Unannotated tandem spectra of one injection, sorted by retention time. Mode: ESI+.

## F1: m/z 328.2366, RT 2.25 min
70.0666:31 83.0599:4 86.0960:6 146.0311:7 167.0850:4 169.1367:10 183.1535:17 184.1490:5 211.1423:7 215.0314:4 215.1405:100 216.1477:20 229.1571:77 230.1543:4

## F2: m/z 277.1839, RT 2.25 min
70.0662:71 86.0953:56 98.0595:26 115.0865:25 137.0725:27 147.0800:33 169.1383:44 183.1498:100 184.1482:24 197.1259:26 211.1446:99 212.1467:45 227.1038:23 244.1305:40

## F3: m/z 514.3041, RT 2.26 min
155.0813:52 159.0747:12 169.1326:16 187.0712:14 197.1319:35 243.1351:24 256.1325:12 284.1256:96 285.1330:14 302.1374:14 318.1686:21 383.1960:13 415.2168:100 416.2191:14

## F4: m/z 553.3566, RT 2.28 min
147.0775:11 183.1509:12 211.1467:17 227.1054:5 244.1331:100 245.1343:9 310.2151:4

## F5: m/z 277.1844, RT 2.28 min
70.0662:63 84.0454:23 86.0961:33 98.0586:12 147.0781:24 167.1471:11 169.1346:32 183.1482:100 184.1552:12 194.1253:10 211.1462:54 227.1051:23 244.1364:24 264.2121:13

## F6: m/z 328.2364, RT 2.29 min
70.0660:19 72.0814:6 86.0944:11 116.0712:5 169.1329:8 183.1513:10 192.0314:4 208.1159:5 215.1411:100 216.1436:10 229.1562:12 322.2020:5

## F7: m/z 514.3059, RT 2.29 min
155.0836:36 159.0798:16 169.1388:12 187.0737:15 197.1297:26 243.1352:24 254.1507:13 284.1262:100 302.1358:15 318.1682:10 355.2002:12 383.1974:12 397.2077:10 415.2205:79

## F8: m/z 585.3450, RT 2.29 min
115.0895:25 118.0873:27 183.1481:47 198.1280:25 211.1441:49 212.1154:21 226.1201:100 241.0910:25 258.1117:26 355.1602:51 375.1902:29 455.2099:25 468.2484:34 472.2444:75

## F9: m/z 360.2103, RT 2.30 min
70.0292:8 70.0660:30 71.0677:12 104.0515:7 158.1215:7 176.0849:7 211.1520:9 217.1358:29 227.1426:6 229.1559:100 230.1547:17 235.1172:6 247.1141:16 295.1534:7

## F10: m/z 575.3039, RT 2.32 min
70.0661:8 120.0826:28 216.0998:9 217.1342:58 218.1423:8 226.1203:32 245.1294:43 246.1317:10 313.1473:8 331.1633:52 332.1630:8 342.1901:8 428.2143:100 429.2138:23

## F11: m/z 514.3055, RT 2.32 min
155.0832:61 169.1350:17 183.1495:14 187.0714:21 197.1255:14 229.1611:20 243.1368:40 256.1319:15 284.1243:100 318.1725:17 369.2125:21 383.1995:12 415.2189:93 416.2253:23

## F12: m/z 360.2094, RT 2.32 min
70.0694:7 104.0524:14 181.0996:6 183.1490:8 217.1358:8 229.1568:100 230.1608:19 263.1388:7

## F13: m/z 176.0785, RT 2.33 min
120.0480:9 130.0673:28 158.0631:13 159.0694:100 160.0738:9 174.0899:9

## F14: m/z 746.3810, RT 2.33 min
70.0665:11 129.1030:9 217.1373:44 218.1405:9 226.1561:13 244.1675:100 245.1620:18 259.0738:25 264.1274:10 356.1349:8 475.1989:12 488.2872:12 682.3572:34 683.3600:13

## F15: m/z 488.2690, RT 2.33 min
70.0652:15 120.0821:43 147.0777:39 201.1272:13 211.1470:9 217.1363:47 218.1392:15 229.0968:9 233.1214:8 244.1315:100 245.1245:62 325.1529:9 341.1838:93 342.1879:16

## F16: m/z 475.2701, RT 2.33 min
116.0682:28 136.0779:34 169.1346:56 175.0798:10 197.1297:78 199.1753:10 212.1070:12 229.1529:24 230.1592:23 233.1308:47 261.1249:100 279.1348:43 377.1982:10 420.1516:11

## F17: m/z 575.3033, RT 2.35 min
101.0732:8 120.0848:16 195.1174:8 198.1252:9 216.0996:18 217.1351:74 218.1384:10 226.1207:34 234.1085:14 245.1309:53 323.1670:8 331.1644:72 428.2167:100 429.2154:20

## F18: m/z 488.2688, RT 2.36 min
70.0665:11 120.0818:57 121.0877:7 126.0578:7 147.0779:36 211.1449:13 217.1339:62 218.1390:15 227.1035:6 244.1295:96 245.1268:43 261.1211:10 341.1841:100 342.1808:17

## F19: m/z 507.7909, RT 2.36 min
70.0665:26 155.0966:31 181.0982:23 199.1353:24 208.1120:30 217.1170:100 266.1244:31 312.1927:38 314.1727:99 328.1671:24 345.1654:26 346.1520:30 363.1795:58 474.2093:26

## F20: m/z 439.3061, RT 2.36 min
86.0965:14 116.0677:17 183.1490:77 201.1252:16 211.1427:87 213.1268:29 214.1261:9 217.1221:8 229.1538:100 230.1592:9 326.2065:32 327.2086:15 351.6781:9 360.2038:8

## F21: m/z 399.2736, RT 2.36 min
70.0657:26 72.0814:13 110.0717:4 143.1183:11 195.1123:5 212.1627:4 213.1293:6 215.1346:5 229.1566:100 230.1627:8 235.1269:7 255.1820:5 270.1172:5 363.1320:5

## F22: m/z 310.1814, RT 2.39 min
70.0658:43 84.0797:41 101.1053:18 104.0533:26 120.0826:61 130.0861:19 147.1138:72 181.0980:19 217.1366:81 226.1533:26 244.1672:100 300.1723:25 301.1750:14 308.1044:14

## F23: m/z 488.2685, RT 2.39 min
70.0651:12 120.0846:26 130.0566:8 147.0762:31 211.1447:20 217.1324:91 218.1353:20 233.1300:18 244.1305:82 245.1272:50 261.1255:13 279.1384:13 341.1855:100 342.1780:19

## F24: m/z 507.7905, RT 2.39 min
153.1047:27 217.1194:100 249.0973:30 266.1283:95 300.1425:28 314.1707:70 328.1749:61 339.1930:24 345.1653:27 346.1508:31 363.1760:48 446.2163:31 473.2203:43 474.2126:36

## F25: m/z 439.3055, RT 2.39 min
70.0666:13 86.0963:21 116.0809:9 181.1296:7 183.1511:100 195.1134:11 211.1474:38 213.1270:30 229.1588:63 230.1560:11 252.0964:12 273.8913:10 326.2126:28 327.2151:19

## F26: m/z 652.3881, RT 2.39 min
180.1165:8 181.1010:18 208.1111:15 209.0996:10 217.1173:34 276.1780:13 296.1671:8 314.1731:100 315.1713:26 321.1979:15 322.1819:20 339.2022:21 427.2672:11 634.3566:16

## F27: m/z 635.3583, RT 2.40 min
70.0678:6 167.1207:7 195.1173:6 196.1110:8 211.1434:11 217.1201:53 229.1512:7 244.1360:21 294.1832:7 296.1607:10 314.1738:100 315.1824:17 341.1884:17 427.2609:18

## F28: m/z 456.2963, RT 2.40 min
169.1382:21 197.1292:35 198.1304:31 226.1223:64 229.1507:20 242.1519:45 243.1389:24 260.1619:37 263.1367:9 340.1824:15 341.1915:11 357.2141:100 358.2192:19 360.1961:16

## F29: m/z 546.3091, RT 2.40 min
136.0786:9 143.1237:9 171.1074:7 201.1232:6 229.1337:7 233.1302:100 234.1309:15 258.1026:6 261.1241:59 268.1669:11 279.1355:25 283.0917:6 302.1368:7 376.1793:11

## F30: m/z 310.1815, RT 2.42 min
70.0684:37 84.0817:18 104.0551:13 120.0845:19 129.1055:9 130.0888:26 147.1144:33 209.1318:15 217.1357:46 226.1538:20 227.1360:8 244.1704:100 245.1646:14 300.1746:23

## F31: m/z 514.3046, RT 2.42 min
159.0797:7 183.1524:4 187.0731:10 229.1570:100 230.1599:14 415.2173:5

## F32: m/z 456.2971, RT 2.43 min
70.0673:16 169.1393:26 197.1295:49 198.1246:26 226.1204:100 227.1186:22 229.1560:26 242.1525:81 243.1367:55 260.1667:32 263.1456:22 340.1852:38 357.2163:97 360.1962:18

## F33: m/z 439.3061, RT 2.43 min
70.0666:17 86.0992:7 183.1516:67 184.1535:14 185.1470:6 195.1125:7 211.1451:100 212.1503:11 213.1290:7 214.0424:5 229.1551:67 308.1939:8 326.2114:62 327.2112:23

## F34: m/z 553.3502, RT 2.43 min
183.1534:12 211.1445:15 212.1065:39 213.1030:9 229.1561:100 230.1202:18 244.1312:17 308.1591:9 309.1539:8 325.1923:16 326.1994:11 343.2005:11 440.2529:19 441.2599:7

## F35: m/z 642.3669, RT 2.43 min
115.0902:11 118.0873:14 198.1312:14 226.1241:100 227.1234:15 229.1506:11 285.1906:9 355.1616:45 357.1810:15 358.1797:9 375.1901:10 396.2155:9 455.2224:18 472.2431:60

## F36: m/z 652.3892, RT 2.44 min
86.0955:8 198.1210:7 208.1102:8 213.1571:8 217.1176:15 230.1137:7 244.1267:29 255.1415:8 314.1743:100 315.1804:11 339.2042:20 634.3588:10 635.3501:8 652.3804:13

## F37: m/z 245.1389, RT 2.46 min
98.0562:10 99.0901:10 103.0563:14 112.0289:12 112.0775:11 120.0797:52 121.0853:38 153.0702:21 154.0755:100 155.0825:33 156.0762:11 162.0568:10 173.1179:14 217.1349:12

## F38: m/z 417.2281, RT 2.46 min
120.0812:15 127.0876:28 145.0507:6 155.0816:100 156.0922:6 202.1138:6 216.1299:5 217.1355:7 229.1571:5 244.1707:5 245.1527:5 274.1571:4 302.1570:7

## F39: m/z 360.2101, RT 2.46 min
70.0646:16 86.0980:11 104.0548:15 120.0832:19 181.1007:10 183.1521:6 187.1033:5 201.1026:5 213.1333:6 215.1316:6 217.1347:12 226.1540:6 229.1550:100 230.1620:17

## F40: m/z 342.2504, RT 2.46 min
70.0665:12 86.0973:26 114.0905:4 126.0649:5 126.1221:4 180.1165:5 183.1520:11 197.1252:5 203.0983:5 213.0827:6 229.1548:100 230.1608:4 231.1411:5 272.1426:5

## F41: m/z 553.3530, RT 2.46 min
167.0837:9 183.1496:9 195.0761:7 211.1443:18 212.1057:41 229.1568:100 230.1553:15 244.1323:10 267.1360:12 309.1466:14 325.1906:26 326.1934:9 343.1998:11 440.2503:17

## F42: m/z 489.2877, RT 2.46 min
70.0654:15 116.0725:14 136.0762:36 183.1505:49 211.1458:100 233.1313:84 245.1308:23 261.1239:57 262.1257:12 263.1400:13 279.1360:36 280.1422:10 374.2142:13 376.1868:17

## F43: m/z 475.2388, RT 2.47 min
126.0577:5 153.0651:6 171.0784:20 199.0807:5 219.0834:17 229.0685:6 229.1570:100 230.1593:5 342.1861:5

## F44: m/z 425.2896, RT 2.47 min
70.0662:16 86.0961:10 116.0708:17 169.1340:80 183.1496:100 184.1544:10 197.1281:25 211.1464:93 212.1474:17 215.1373:41 229.1555:7 310.2155:18 326.2041:12 362.2145:6

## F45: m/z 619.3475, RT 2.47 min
129.1029:17 181.0955:15 201.1005:18 217.1342:22 229.1005:37 230.1171:14 244.1687:100 245.1587:35 326.1539:10 358.1717:21 376.1715:35 391.2270:14 488.2831:27 601.3342:14

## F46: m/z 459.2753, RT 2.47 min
70.0670:12 157.0961:17 169.1337:33 197.1304:22 198.1331:8 205.1051:16 229.1552:43 243.1366:8 263.1403:100 264.1446:14 294.1834:7 357.2126:7 360.1936:54 361.1944:13

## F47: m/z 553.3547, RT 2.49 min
167.0828:7 183.1519:10 184.1115:8 211.1446:19 212.1044:39 229.1574:100 230.1594:11 267.1379:7 308.1642:5 309.1481:17 325.1887:21 326.1779:10 343.1984:8 440.2513:10

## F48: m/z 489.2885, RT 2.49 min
86.0948:15 116.0729:20 136.0770:50 183.1518:67 184.1496:10 211.1461:100 212.1485:14 233.1309:99 234.1341:13 261.1258:96 263.1415:15 279.1367:46 374.2074:9 376.1874:13

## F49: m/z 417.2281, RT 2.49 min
70.0675:16 99.0394:4 116.0763:12 120.0810:22 127.0895:73 128.0933:5 155.0827:100 156.0899:5 217.1353:10 218.1443:12 274.1554:6 302.1554:11 303.1519:5

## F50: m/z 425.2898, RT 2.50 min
70.0671:10 86.0962:14 116.0740:14 169.1349:66 170.1397:8 183.1488:98 184.1555:9 197.1311:68 198.1421:7 211.1454:100 215.1402:34 244.1685:6 311.2129:11 326.2071:6

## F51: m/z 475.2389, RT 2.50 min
70.0667:4 159.0654:5 171.0771:29 172.0791:5 201.1139:5 217.1398:6 219.0829:26 229.1560:100 230.1564:7 336.7436:5

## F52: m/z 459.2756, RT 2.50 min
70.0646:6 126.0506:6 166.0878:5 169.1344:23 195.1162:8 197.1298:20 205.0981:5 217.1353:5 226.1254:5 229.1550:24 263.1395:100 264.1416:14 360.1934:42 361.2013:8

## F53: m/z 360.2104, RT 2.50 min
70.0681:20 84.0796:11 86.0962:15 98.0587:10 104.0552:22 112.1151:9 120.0824:29 121.0842:9 129.1102:16 201.1193:18 217.1359:19 229.1549:100 230.1522:11 239.0624:10

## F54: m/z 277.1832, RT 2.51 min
70.0658:22 71.0354:15 86.0952:88 98.0650:19 125.0680:18 150.0520:44 167.0857:100 195.0822:33 196.0695:19 211.1459:23 212.1038:41 229.1546:46 239.1457:19 264.1377:18

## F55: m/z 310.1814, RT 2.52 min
70.0653:38 84.0834:13 104.0527:11 120.0821:50 129.1022:21 130.0882:18 147.1137:47 153.1066:7 209.1340:12 217.1360:39 226.1560:27 244.1678:100 245.1631:18 300.1719:17

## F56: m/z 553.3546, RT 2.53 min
183.1517:12 184.1121:8 195.0795:11 211.1461:20 212.1046:47 229.1575:100 230.1600:14 267.1360:7 307.1784:6 309.1485:19 325.1876:26 326.1811:9 343.2002:14 440.2522:19

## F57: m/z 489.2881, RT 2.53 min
70.0650:10 116.0725:21 136.0772:47 183.1502:78 211.1447:96 212.1501:10 233.1302:100 234.1319:20 245.1304:82 261.1252:62 263.1399:29 279.1364:31 374.2051:14 376.1880:14

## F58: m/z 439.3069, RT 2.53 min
70.0644:8 86.0970:7 116.0721:7 183.1508:60 184.1573:4 211.1454:55 212.1474:8 229.1571:98 230.1599:10 326.2079:100 327.2109:18

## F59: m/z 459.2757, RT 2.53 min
70.0659:10 169.1376:20 195.1146:6 197.1283:17 229.1516:4 263.1412:100 264.1463:14 360.1945:70 361.1945:17

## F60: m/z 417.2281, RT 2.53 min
70.0645:15 86.0962:10 116.0752:12 120.0846:16 127.0880:86 155.0825:100 172.1404:7 209.1469:7 217.1343:9 244.1794:7 263.1371:9 302.1539:7 307.0267:8 395.7331:7

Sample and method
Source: Pseudomonas aeruginosa
Acquired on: microTOF LC
Study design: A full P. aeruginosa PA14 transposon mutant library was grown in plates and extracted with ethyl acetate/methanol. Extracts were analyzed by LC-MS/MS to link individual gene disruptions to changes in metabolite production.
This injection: extract: ethyl acetate/methanol; strain: PA14; genotype: transposon insertion mutant from library
Data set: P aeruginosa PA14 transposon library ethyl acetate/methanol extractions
